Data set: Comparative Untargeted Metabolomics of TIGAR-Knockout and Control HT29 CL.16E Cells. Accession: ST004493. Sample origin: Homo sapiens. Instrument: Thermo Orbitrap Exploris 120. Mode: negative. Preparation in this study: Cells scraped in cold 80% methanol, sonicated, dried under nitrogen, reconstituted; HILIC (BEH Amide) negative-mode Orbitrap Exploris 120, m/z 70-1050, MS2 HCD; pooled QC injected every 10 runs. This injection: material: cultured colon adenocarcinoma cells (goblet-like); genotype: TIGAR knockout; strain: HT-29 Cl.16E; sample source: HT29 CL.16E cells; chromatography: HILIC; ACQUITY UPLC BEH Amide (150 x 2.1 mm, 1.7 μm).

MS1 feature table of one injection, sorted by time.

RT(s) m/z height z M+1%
378 154.9751 2.6e6 - -
378 298.9129 2.5e6 - -
378 176.9359 1.5e6 - -
378 172.9579 1.2e6 - -
378 256.9023 4.9e5 - -
378 254.9133 2.3e6 - -
378 479.9614 1.7e6 - -
378 296.8696 1.5e6 - -
379 519.9416 2.2e6 1 19
379 501.9309 1.8e6 1 21
379 502.9149 1.4e6 1 15
379 296.8822 1.1e6 1 18
379 497.9720 8.0e5 - -
379 112.9611 1.8e6 - -
379 480.9455 1.4e6 1 10
379 96.9601 1.9e6 - -
380 196.8949 1.9e6 - -
380 110.0360 7.1e5 - -
380 300.4582 7.0e5 2 23
380 601.9235 5.8e5 - -
380 402.0105 4.8e5 - -
380 481.9771 4.6e6 1 11
380 503.9466 3.3e6 1 20
380 251.4697 3.2e6 2 16
380 272.9726 1.1e6 2 20
380 546.9525 8.7e5 1 25
380 252.4684 5.0e5 - -
381 521.9572 6.6e5 - -
381 192.9114 5.4e5 - -
381 174.9469 5.7e6 - -
381 136.9646 3.2e6 - -
381 96.9601 1.7e6 - -
381 112.9611 1.7e6 - -
381 154.9474 1.4e6 - -
382 154.9751 2.5e6 - -
382 196.8948 1.8e6 - -
382 172.9579 1.4e6 - -
383 173.0091 1.4e6 - -
383 136.9646 5.0e6 1 4
383 336.8773 7.6e5 1 14
383 96.9601 1.7e6 - -
383 232.9525 1.6e6 - -
383 310.9299 1.2e6 - -
383 134.0472 9.8e5 - -
383 198.0327 1.2e6 - -
383 350.8922 5.7e5 - -
384 154.9751 2.6e6 - -
384 173.0092 1.3e6 - -
384 172.9579 1.8e6 - -
384 112.9611 1.7e6 - -
385 214.9419 2.4e6 - -
385 196.8949 2.1e6 - -
385 338.9882 1.8e6 - -
385 96.9601 1.5e6 - -
385 294.9349 5.4e5 - -
386 95.9802 1.3e6 - -
386 172.9579 1.8e6 - -
386 166.9751 5.6e5 - -
387 295.8801 4.9e5 - -
387 216.9575 5.8e5 - -
387 274.8723 1.5e6 - -
387 175.9465 5.7e5 - -
387 500.9469 6.8e5 1 19
387 518.9576 4.8e5 1 21
388 154.9751 2.6e6 - -
388 96.9601 1.4e6 - -
388 176.9359 1.1e6 - -
389 135.9451 1.1e6 - -
389 325.1844 8.1e5 - -
390 112.9611 1.7e6 - -
390 173.0091 1.4e6 - -
390 137.9406 5.2e5 - -
390 176.9360 9.1e5 - -
390 198.0327 1.1e6 - -
390 198.9833 6.1e5 - -
391 112.0517 2.3e6 - -
392 172.9579 2.1e6 - -
392 173.0091 1.4e6 - -
392 129.0194 6.6e5 - -
392 252.9243 3.4e6 - -
393 154.9474 2.5e6 - -
393 294.8805 3.2e6 - -
393 372.8573 1.4e6 - -
393 235.9133 1.3e6 - -
393 339.1993 1.0e6 - -
393 390.8678 8.9e5 - -
393 313.8907 8.1e5 - -
393 314.8880 5.8e5 - -
394 312.8911 4.7e6 - -
394 154.9751 2.0e6 - -
394 336.9276 5.5e5 - -
394 154.9474 2.7e6 - -
394 173.0092 1.3e6 - -
395 112.9611 1.8e6 - -
396 198.0327 1.1e6 - -
397 154.9474 3.2e6 - -
398 89.0244 8.4e5 - -
398 112.9611 1.9e6 - -
399 154.9751 1.8e6 - -
399 196.9943 1.3e6 - -
